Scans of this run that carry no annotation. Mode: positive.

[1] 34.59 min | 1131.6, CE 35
405.5,28%;
423.4,87%;
511.5,16%;
581.5,100%;
599.1,74%;
617.2,17%;
655.3,53%;
669.3,26%;
673.0,37%;
719.1,17%;
775.4,49%;
830.8,20%;
849.2,43%;
899.3,78%

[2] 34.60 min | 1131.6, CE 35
502.6,57%;
673.4,53%;
837.4,41%;
854.5,40%;
859.8,47%;
893.6,69%;
962.3,100%;
963.3,61%;
967.6,75%;
985.7,63%;
1024.2,65%;
1049.9,45%;
1064.1,63%;
1086.4,75%

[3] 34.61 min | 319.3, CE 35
265.4,5%;
283.3,43%;
301.3,100%

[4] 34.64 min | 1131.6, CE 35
494.2,7%;
579.3,4%;
839.6,11%;
861.7,10%;
961.5,22%;
963.9,61%;
989.7,31%;
1039.3,26%;
1045.8,25%;
1071.1,12%;
1085.4,45%;
1086.5,19%;
1113.5,100%

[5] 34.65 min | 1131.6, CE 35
506.5,20%;
690.1,26%;
717.6,27%;
787.7,25%;
860.6,24%;
912.4,23%;
987.0,32%;
997.0,44%;
1003.7,49%;
1024.1,33%;
1047.4,100%;
1058.6,24%;
1097.0,22%;
1114.4,18%

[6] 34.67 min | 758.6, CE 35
281.1,40%;
502.7,53%;
596.3,52%;
598.5,41%;
599.5,36%;
600.5,53%;
616.5,62%;
618.4,48%;
713.2,81%;
714.8,37%;
738.5,64%;
739.4,100%;
740.4,67%;
741.4,52%

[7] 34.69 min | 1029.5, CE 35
481.4,68%;
586.2,95%;
659.6,51%;
772.9,57%;
811.5,54%;
867.2,51%;
929.6,52%;
943.6,42%;
944.8,62%;
948.5,83%;
983.1,45%;
985.6,77%;
988.8,76%;
1011.4,100%

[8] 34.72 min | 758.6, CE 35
282.2,25%;
478.4,44%;
496.5,100%;
502.7,67%;
503.5,36%;
575.8,27%;
597.4,35%;
599.7,29%;
616.8,36%;
617.8,37%;
715.6,31%;
740.8,75%;
741.5,100%;
749.6,28%

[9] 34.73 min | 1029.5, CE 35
557.6,20%;
610.1,21%;
745.0,38%;
848.5,26%;
857.5,44%;
923.1,25%;
944.5,100%;
947.8,59%;
948.5,57%;
951.5,42%;
965.7,38%;
987.2,26%;
1010.7,49%;
1011.5,27%

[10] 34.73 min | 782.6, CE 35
503.5,6%;
622.5,46%;
623.6,17%;
638.4,5%;
640.6,60%;
641.6,8%;
724.4,15%;
739.4,5%;
747.7,7%;
764.7,8%;
765.5,100%;
766.7,5%

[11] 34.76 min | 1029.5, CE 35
692.7,36%;
727.2,23%;
788.6,40%;
831.7,52%;
867.4,27%;
885.6,23%;
941.6,28%;
944.6,100%;
951.4,87%;
966.2,76%;
980.5,23%;
985.0,36%;
1010.4,30%;
1011.9,69%

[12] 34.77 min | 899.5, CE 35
365.4,7%;
405.4,28%;
421.4,6%;
423.3,100%;
493.5,12%;
511.4,49%;
580.9,25%;
581.5,90%;
598.8,7%;
599.5,36%;
669.3,17%;
687.4,9%;
718.7,10%;
880.5,11%

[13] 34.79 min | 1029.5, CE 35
599.2,24%;
739.5,25%;
788.7,32%;
943.9,54%;
944.6,82%;
948.4,25%;
950.5,100%;
951.6,73%;
971.2,30%;
975.4,24%;
983.7,40%;
1010.6,87%;
1011.5,32%;
1012.8,24%

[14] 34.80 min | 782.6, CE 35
368.4,9%;
457.2,9%;
502.5,15%;
598.6,8%;
620.6,28%;
621.6,52%;
638.5,48%;
639.5,65%;
640.5,19%;
722.3,36%;
723.2,31%;
747.4,27%;
763.5,100%;
764.4,64%

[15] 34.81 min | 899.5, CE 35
405.4,20%;
421.6,8%;
422.9,7%;
423.5,88%;
441.0,6%;
493.5,5%;
511.4,40%;
581.4,100%;
598.9,12%;
599.5,39%;
669.3,24%;
718.6,6%;
737.3,5%

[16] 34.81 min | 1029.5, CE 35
466.6,34%;
530.4,36%;
690.4,55%;
702.6,53%;
790.3,39%;
821.2,43%;
838.6,54%;
842.8,76%;
886.5,86%;
966.9,72%;
983.4,51%;
984.7,38%;
1011.5,100%;
1012.6,54%

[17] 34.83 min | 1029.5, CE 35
625.6,31%;
745.1,26%;
789.5,23%;
848.4,28%;
857.7,24%;
868.5,25%;
885.6,37%;
897.8,26%;
944.5,100%;
950.8,37%;
985.4,29%;
997.3,29%;
1010.3,58%;
1011.5,36%

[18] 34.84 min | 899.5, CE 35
403.4,5%;
405.6,21%;
421.5,6%;
423.3,99%;
441.0,6%;
493.6,6%;
511.3,40%;
581.3,100%;
598.8,5%;
599.4,32%;
669.1,13%;
718.9,5%;
779.2,8%;
880.3,4%

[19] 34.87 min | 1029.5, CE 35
405.4,8%;
423.4,38%;
441.2,39%;
581.5,12%;
599.3,80%;
617.0,46%;
635.0,9%;
672.7,15%;
673.4,100%;
691.0,24%;
797.3,71%;
849.0,28%;
853.1,8%;
867.1,25%

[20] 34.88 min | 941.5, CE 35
497.0,73%;
601.2,44%;
657.4,86%;
658.1,33%;
753.6,46%;
779.3,67%;
811.5,37%;
843.7,38%;
881.8,41%;
895.5,31%;
910.0,32%;
918.8,100%;
922.7,60%;
923.6,31%

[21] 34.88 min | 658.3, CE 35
275.9,5%;
277.0,5%;
285.2,6%;
345.1,15%;
377.0,4%;
429.1,18%;
447.2,80%;
465.0,100%;
533.3,10%;
570.2,16%

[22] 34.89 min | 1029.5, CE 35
441.2,28%;
515.4,50%;
586.1,52%;
628.6,64%;
651.6,49%;
736.9,27%;
747.6,44%;
789.1,51%;
850.5,81%;
868.6,44%;
883.7,34%;
885.3,86%;
984.3,100%;
1014.9,89%

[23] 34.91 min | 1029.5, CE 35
405.4,8%;
423.3,43%;
441.3,40%;
581.5,15%;
599.3,74%;
617.0,43%;
655.3,8%;
673.2,100%;
691.0,19%;
797.2,68%;
831.2,7%;
849.2,22%;
853.1,8%;
867.2,22%

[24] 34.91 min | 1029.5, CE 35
481.2,48%;
719.1,41%;
746.6,49%;
779.5,50%;
831.6,54%;
867.5,100%;
925.4,49%;
949.1,63%;
951.1,81%;
971.7,51%;
985.7,67%;
999.3,45%;
1011.6,87%;
1012.8,93%

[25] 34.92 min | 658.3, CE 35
276.0,4%;
285.2,5%;
345.2,11%;
377.0,5%;
429.2,16%;
447.2,86%;
465.0,100%;
533.3,9%;
570.1,14%

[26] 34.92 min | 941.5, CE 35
377.2,42%;
497.2,62%;
596.6,38%;
657.3,81%;
658.3,100%;
763.3,45%;
807.9,49%;
837.3,56%;
864.9,35%;
877.3,77%;
893.6,61%;
895.1,47%;
917.7,51%;
923.3,48%

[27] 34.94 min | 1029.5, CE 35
408.9,7%;
423.5,38%;
441.4,40%;
581.4,11%;
599.2,70%;
617.0,41%;
635.0,7%;
655.3,7%;
673.3,100%;
690.9,21%;
796.7,10%;
797.3,53%;
849.1,23%;
867.1,27%

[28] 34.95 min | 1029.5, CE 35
310.8,40%;
679.4,28%;
690.6,28%;
747.2,27%;
753.2,29%;
789.5,84%;
790.5,28%;
797.1,24%;
853.3,31%;
868.6,30%;
885.6,100%;
946.6,43%;
951.9,68%;
1011.6,65%

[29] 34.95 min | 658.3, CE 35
275.9,5%;
285.3,5%;
345.1,12%;
429.1,14%;
447.2,77%;
465.0,100%;
533.4,6%;
570.1,13%

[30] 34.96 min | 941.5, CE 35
377.2,43%;
378.2,61%;
497.3,100%;
498.5,37%;
583.5,31%;
597.3,25%;
657.2,66%;
755.7,34%;
795.2,29%;
856.7,27%;
892.6,39%;
895.3,62%;
905.6,41%;
923.4,27%

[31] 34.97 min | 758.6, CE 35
281.0,9%;
448.7,9%;
496.3,15%;
502.7,22%;
520.5,8%;
599.6,14%;
600.6,9%;
617.6,10%;
673.5,20%;
695.5,9%;
704.3,7%;
715.4,100%;
739.4,18%;
740.4,22%

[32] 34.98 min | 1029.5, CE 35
405.4,10%;
409.0,6%;
423.4,35%;
441.4,36%;
581.4,14%;
599.2,73%;
616.5,10%;
617.2,34%;
673.2,100%;
691.0,17%;
797.2,58%;
849.2,22%;
853.0,7%;
866.9,24%

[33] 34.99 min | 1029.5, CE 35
503.6,33%;
625.1,53%;
733.3,32%;
737.5,100%;
753.9,33%;
849.4,58%;
885.6,84%;
886.6,37%;
925.8,88%;
948.1,32%;
951.2,48%;
952.2,53%;
1011.1,71%;
1013.0,48%

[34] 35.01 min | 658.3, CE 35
277.0,5%;
285.3,5%;
327.0,5%;
345.0,11%;
429.1,21%;
447.3,88%;
464.4,11%;
465.2,100%;
533.5,7%;
570.2,9%

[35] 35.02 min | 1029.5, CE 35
405.4,10%;
423.4,42%;
441.3,40%;
581.5,15%;
599.2,86%;
617.0,55%;
635.0,10%;
655.2,9%;
673.2,100%;
691.1,15%;
797.1,64%;
849.2,24%;
853.2,8%;
867.0,21%

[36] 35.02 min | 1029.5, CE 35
584.5,22%;
610.5,29%;
615.5,22%;
789.7,36%;
831.2,32%;
849.4,25%;
867.5,100%;
868.3,34%;
908.0,71%;
924.9,25%;
951.6,61%;
966.6,58%;
986.6,31%;
994.2,67%

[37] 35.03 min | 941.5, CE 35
439.4,28%;
497.4,29%;
498.3,40%;
597.2,84%;
614.9,41%;
676.1,25%;
779.1,27%;
795.1,100%;
822.6,29%;
840.6,29%;
892.9,31%;
894.2,34%;
895.1,32%;
923.6,39%

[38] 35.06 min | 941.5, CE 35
422.3,45%;
439.3,82%;
466.6,39%;
499.3,57%;
597.3,51%;
795.2,82%;
796.5,39%;
810.0,46%;
860.3,51%;
879.5,53%;
883.6,81%;
896.5,90%;
923.7,100%;
924.6,36%

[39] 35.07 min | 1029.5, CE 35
514.6,13%;
599.3,15%;
609.6,28%;
752.6,14%;
848.6,18%;
865.6,15%;
867.0,24%;
950.6,100%;
951.7,12%;
983.7,15%;
997.7,13%;
1010.5,29%;
1011.4,23%;
1013.3,23%

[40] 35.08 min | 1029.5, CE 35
628.8,33%;
764.2,63%;
797.3,51%;
813.1,30%;
861.5,33%;
867.9,47%;
899.5,30%;
942.1,39%;
951.8,94%;
967.4,46%;
977.8,73%;
984.7,37%;
1011.4,38%;
1021.2,100%

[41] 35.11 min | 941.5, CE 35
439.5,52%;
477.6,43%;
599.4,100%;
616.2,54%;
616.9,49%;
663.7,42%;
780.4,53%;
792.2,45%;
812.2,81%;
846.0,85%;
875.1,47%;
876.7,70%;
907.5,45%;
925.5,87%

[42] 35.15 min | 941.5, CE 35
441.4,50%;
447.2,46%;
600.2,41%;
616.9,46%;
725.1,60%;
760.3,37%;
767.1,53%;
797.1,99%;
802.9,39%;
857.6,50%;
858.3,50%;
907.3,33%;
925.3,100%;
934.0,42%

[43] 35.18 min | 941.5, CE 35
439.0,26%;
440.4,31%;
507.2,20%;
598.5,55%;
615.7,29%;
649.3,20%;
795.1,30%;
796.2,66%;
803.1,21%;
856.6,28%;
857.2,27%;
869.6,21%;
918.6,100%;
932.6,22%

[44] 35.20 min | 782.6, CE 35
502.5,14%;
520.5,8%;
599.5,11%;
620.4,29%;
621.6,61%;
622.6,16%;
638.6,63%;
639.5,61%;
640.4,14%;
641.3,10%;
722.4,40%;
723.5,29%;
763.3,100%;
764.4,96%

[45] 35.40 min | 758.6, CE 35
353.3,27%;
496.5,50%;
502.6,30%;
599.7,100%;
600.5,40%;
616.3,33%;
617.5,44%;
715.5,45%;
723.2,34%;
736.2,26%;
738.7,79%;
739.7,42%;
740.4,44%;
741.4,31%

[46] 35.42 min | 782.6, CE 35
440.4,7%;
457.1,10%;
458.3,25%;
503.4,8%;
521.5,12%;
622.6,45%;
623.6,24%;
640.1,12%;
640.7,56%;
642.3,19%;
724.6,12%;
747.6,7%;
764.9,23%;
765.6,100%

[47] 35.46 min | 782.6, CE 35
504.6,7%;
520.5,6%;
622.4,4%;
623.7,29%;
624.8,4%;
640.9,19%;
641.7,43%;
642.6,13%;
643.5,6%;
699.3,5%;
708.3,9%;
748.5,9%;
752.6,8%;
766.4,100%

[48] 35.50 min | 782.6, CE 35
255.3,7%;
522.7,10%;
621.5,11%;
623.3,41%;
624.2,18%;
624.8,18%;
640.8,9%;
641.4,60%;
642.1,14%;
699.0,8%;
724.3,10%;
738.2,11%;
765.2,7%;
766.4,100%

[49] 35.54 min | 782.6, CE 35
310.9,4%;
370.4,12%;
585.5,6%;
601.4,10%;
623.5,38%;
641.5,64%;
642.5,5%;
703.6,6%;
725.5,7%;
739.3,6%;
740.5,6%;
752.3,6%;
755.7,4%;
766.4,100%

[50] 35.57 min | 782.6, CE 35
520.3,5%;
521.5,5%;
622.5,29%;
623.6,11%;
626.6,4%;
640.5,42%;
641.7,5%;
642.8,8%;
652.3,6%;
723.9,13%;
739.5,4%;
765.4,100%

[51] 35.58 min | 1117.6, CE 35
457.0,59%;
523.5,47%;
524.6,79%;
583.7,89%;
800.5,75%;
810.7,95%;
833.7,42%;
862.0,83%;
873.4,44%;
919.4,92%;
1013.1,35%;
1058.4,100%;
1081.5,53%;
1099.2,56%

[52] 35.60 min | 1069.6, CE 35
369.6,66%;
383.4,44%;
405.5,30%;
508.6,93%;
727.6,33%;
845.5,100%;
923.7,75%;
925.7,46%;
946.0,42%;
1023.8,74%;
1025.3,58%;
1032.6,24%;
1037.2,37%;
1051.7,36%

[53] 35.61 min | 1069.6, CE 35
490.3,23%;
507.2,19%;
683.0,13%;
745.1,33%;
831.2,15%;
901.7,11%;
940.2,10%;
957.6,16%;
985.5,13%;
1023.6,10%;
1025.4,19%;
1029.8,34%;
1052.7,100%;
1063.0,11%

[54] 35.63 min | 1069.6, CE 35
405.4,8%;
423.3,40%;
441.2,8%;
567.1,40%;
581.3,40%;
585.2,19%;
725.1,100%;
731.1,28%;
742.3,19%;
743.0,76%;
760.7,22%;
761.3,9%;
907.2,17%;
922.9,47%

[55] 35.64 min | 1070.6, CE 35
611.5,40%;
613.5,59%;
743.3,88%;
761.2,34%;
884.6,33%;
917.9,57%;
973.1,50%;
986.2,31%;
1008.5,29%;
1038.3,44%;
1041.5,36%;
1049.3,36%;
1051.4,100%;
1052.4,38%

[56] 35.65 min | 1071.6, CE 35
443.6,60%;
496.5,63%;
539.5,46%;
697.5,66%;
743.7,56%;
787.4,92%;
886.0,39%;
895.1,22%;
897.4,100%;
986.1,32%;
1009.3,46%;
1024.8,54%;
1025.7,86%;
1053.7,88%

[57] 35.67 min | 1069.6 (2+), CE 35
405.5,10%;
423.5,41%;
441.3,10%;
566.9,49%;
581.4,41%;
585.1,20%;
725.1,100%;
731.2,28%;
742.2,14%;
743.1,75%;
761.0,27%;
907.0,18%;
922.4,9%;
923.0,51%

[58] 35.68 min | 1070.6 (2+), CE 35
566.4,32%;
567.2,55%;
581.6,34%;
725.2,64%;
808.7,35%;
888.9,33%;
923.1,100%;
951.6,58%;
955.2,29%;
982.2,37%;
1023.5,54%;
1024.1,31%;
1051.9,35%;
1305.9,43%

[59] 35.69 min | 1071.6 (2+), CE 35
575.3,28%;
739.4,9%;
909.4,8%;
915.2,40%;
939.3,28%;
954.7,9%;
995.7,100%;
1025.3,85%;
1035.6,15%;
1053.6,21%;
1422.4,73%

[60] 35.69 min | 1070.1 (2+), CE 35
322.8,31%;
397.2,29%;
567.0,64%;
581.7,45%;
725.4,32%;
743.1,57%;
760.7,30%;
829.4,34%;
906.9,47%;
909.8,26%;
922.8,31%;
997.3,36%;
1051.1,100%;
1053.6,26%

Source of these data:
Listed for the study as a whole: Medicago truncatula, blank sample
Mass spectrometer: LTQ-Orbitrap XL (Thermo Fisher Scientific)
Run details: treatment: 15N-labeled; cultivar: Jemalong A17; organism: Medicago truncatula; tissue: shoot
Title: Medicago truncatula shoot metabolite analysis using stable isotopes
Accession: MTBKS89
